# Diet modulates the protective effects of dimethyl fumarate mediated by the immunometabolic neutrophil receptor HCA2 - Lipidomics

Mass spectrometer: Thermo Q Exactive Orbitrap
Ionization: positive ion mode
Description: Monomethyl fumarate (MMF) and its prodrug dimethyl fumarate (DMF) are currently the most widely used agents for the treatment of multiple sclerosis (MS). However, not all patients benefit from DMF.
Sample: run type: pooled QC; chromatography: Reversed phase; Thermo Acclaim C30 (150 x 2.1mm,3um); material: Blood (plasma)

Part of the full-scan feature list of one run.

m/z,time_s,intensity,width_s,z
874.556,613,5.4e6,18,1
822.540,613,4.9e6,12,1
1601.170,613,4.6e6,18,1
1590.651,613,3.4e6,19,-
785.528,613,3.2e6,18,-
1534.121,613,3.2e6,14,1
810.538,613,2.9e6,19,-
1212.372,613,2.7e6,15,-
1603.659,613,2.7e6,19,1
1198.857,613,2.6e6,19,2
1983.442,613,2.3e6,23,-
1606.185,618,1.0e7,19,1
1628.660,618,3.5e6,19,1
2021.956,618,2.3e6,15,-
1616.663,618,2.2e6,19,1
577.519,618,2.1e6,23,-
2001.444,618,1.6e6,15,-
1640.160,621,1.2e7,11,1
1628.198,621,8.6e6,15,1
924.571,621,3.7e6,23,-
1223.361,621,2.8e6,19,-
1615.154,621,2.4e6,15,2
1625.160,621,2.1e6,15,-
1637.152,621,1.1e6,19,-
2413.737,621,1.1e6,23,-
629.550,625,1.4e7,11,1
1590.142,625,1.2e7,26,1
1518.142,625,1.1e7,19,1
906.605,625,5.4e6,11,-
1565.203,625,5.4e6,19,-
653.551,625,5.2e6,11,-
833.654,625,5.0e6,15,-
1528.168,625,3.5e6,34,1
2008.946,625,2.4e6,15,1
2034.962,625,1.9e6,15,-
1971.438,625,1.8e6,30,-
1995.946,625,1.7e6,19,-
1627.176,625,1.7e6,25,-
1186.860,625,1.4e6,23,-
1616.159,629,1.3e7,34,1
792.588,629,1.2e7,15,1
1504.166,629,7.9e6,15,-
843.584,629,7.2e6,15,-
1567.148,629,5.4e6,23,-
1491.188,629,5.4e6,11,-
1528.162,629,3.1e6,40,1
1579.653,629,2.5e6,34,-
850.552,629,2.3e6,19,-
1984.447,629,2.2e6,30,-
845.589,629,1.4e6,29,-
1586.135,632,1.0e7,15,1
2340.232,632,5.4e6,15,-
1959.943,632,3.2e6,15,-
1649.155,632,2.4e6,22,1
2346.715,632,2.3e6,15,-
2325.731,632,1.5e6,19,1
2301.721,636,1.3e7,15,1
1911.442,636,1.2e7,15,1
2304.233,636,1.2e7,15,-
1542.648,636,8.5e6,15,1
1547.622,636,8.3e6,15,-
2317.745,636,6.8e6,15,-
1531.163,636,6.5e6,22,2
1921.932,636,6.4e6,15,2
1162.359,636,4.3e6,15,2
1559.183,636,4.2e6,15,-
2315.228,640,1.1e7,11,2
2329.743,640,9.6e6,19,1
1561.126,640,5.0e6,19,-
1925.957,640,4.9e6,11,-
1934.936,640,3.7e6,11,2
798.543,640,2.0e6,15,-
1512.136,640,1.1e6,21,-
1592.157,644,1.2e7,58,1
1949.957,644,7.5e6,11,-
2352.741,644,6.4e6,11,1
1962.962,644,4.0e6,19,-
1607.183,647,8.6e6,33,1
2380.777,647,7.9e6,10,-
2402.757,647,7.0e6,17,1
1988.478,647,4.9e6,10,-
1480.887,647,4.9e6,13,-
2403.259,647,4.7e6,10,2
2382.778,647,4.7e6,10,-
1998.973,647,4.0e6,20,-
2390.753,647,3.8e6,13,-
819.584,647,2.8e6,17,-
2401.756,647,2.4e6,17,-
706.575,647,1.9e6,17,-
1563.141,647,1.9e6,29,-
2405.781,650,1.2e7,13,-
2428.771,650,1.1e7,16,1
2024.984,650,1.1e7,13,2
2000.981,650,9.2e6,23,-
2011.971,650,9.0e6,20,-
792.557,650,8.6e6,13,1
757.625,650,8.3e6,17,1
603.535,650,7.9e6,17,-
2418.279,650,7.5e6,10,1
2406.281,650,7.4e6,27,-
2418.792,650,7.1e6,10,1
2012.476,650,6.0e6,20,1
1602.145,650,6.0e6,13,1
1612.150,650,5.4e6,17,1
1606.185,650,4.7e6,20,-
2002.490,650,4.1e6,10,-
2408.791,650,3.4e6,10,-
2014.983,650,3.4e6,13,-
2834.068,650,2.6e6,13,-
821.589,650,2.6e6,13,-
2421.753,650,2.0e6,39,-
820.619,653,1.4e7,16,1
2452.272,653,1.3e7,13,2
2451.769,653,1.0e7,13,-
2427.267,653,6.1e6,13,1
2415.268,653,3.1e6,13,-
2439.766,653,3.0e6,13,2
2857.570,653,2.6e6,13,-
405.043,653,2.1e6,13,-
732.589,653,1.6e6,13,-
2035.977,657,8.1e6,13,2
1226.887,657,7.6e6,13,-
2046.974,657,5.3e6,13,2
1227.392,657,5.1e6,13,-
1647.657,657,3.4e6,16,-
1630.199,657,2.8e6,13,-
1620.687,657,2.7e6,13,-
1562.135,657,1.8e6,32,-
1618.176,660,1.3e7,23,1
796.618,660,7.2e6,17,1
1618.677,660,3.8e6,10,-
2021.964,660,2.7e6,16,2
1989.976,664,9.5e6,30,-
2404.772,664,9.1e6,20,-
1999.971,664,8.3e6,17,-
2392.270,664,7.2e6,27,2
718.537,664,4.2e6,20,-
748.588,664,3.9e6,21,-
2383.771,667,1.1e7,30,-
1990.479,667,5.4e6,30,-
2385.777,667,3.5e6,13,-
787.186,667,3.3e6,16,-
1611.156,667,2.8e6,30,-
786.805,667,2.2e6,23,-
1993.962,667,2.1e6,27,-
2410.270,667,2.0e6,16,1
2017.471,667,1.9e6,30,-
1599.654,671,1.2e7,13,1
1964.992,671,1.1e7,16,2
2752.584,671,1.0e7,10,-
1571.981,671,8.3e6,16,1
1572.409,671,7.6e6,16,1
2753.099,671,5.8e6,10,-
2762.583,671,5.5e6,13,1
2763.083,671,5.5e6,13,1
2378.265,671,4.7e6,13,1
2377.767,671,4.3e6,13,1
393.043,671,3.7e6,16,2
393.294,671,3.6e6,16,-
1531.148,671,3.0e6,17,-
269.847,671,1.7e6,13,-
269.918,671,1.5e6,13,-
2774.067,674,7.8e6,16,1
2773.562,674,7.3e6,13,1
1975.979,674,6.3e6,20,2
2368.778,674,5.6e6,16,2
786.762,674,3.6e6,23,-
2367.269,674,2.3e6,20,-
1985.965,674,2.2e6,20,-
1985.465,674,2.1e6,20,-
264.527,674,1.7e6,16,-
2389.758,674,1.7e6,20,-
264.583,674,1.5e6,16,-
1583.186,677,9.0e6,20,2
1986.969,677,6.8e6,17,2
1190.392,677,6.2e6,23,2
2372.769,677,5.9e6,20,-
744.554,677,3.0e6,12,-
1604.198,677,2.5e6,17,1
1560.197,680,3.3e6,13,1
797.590,680,3.1e6,52,2
2362.259,680,2.8e6,12,-
1999.480,680,2.6e6,17,-
2022.459,680,2.4e6,10,-
1201.381,683,1.2e7,20,2
605.551,683,1.0e7,17,1
1576.125,683,7.6e6,11,1
1586.658,683,3.6e6,14,-
882.604,683,3.5e6,14,1
790.532,683,3.0e6,11,-
637.554,683,2.8e6,11,-
1607.679,683,2.1e6,14,-
1628.670,683,2.0e6,17,2
865.586,683,1.4e6,14,-
1644.171,683,1.2e6,14,-
735.571,683,1.2e6,23,-
1610.151,683,1.0e6,14,-
809.647,687,1.3e7,17,-
824.558,687,4.1e6,20,1
1662.164,687,3.2e6,20,1
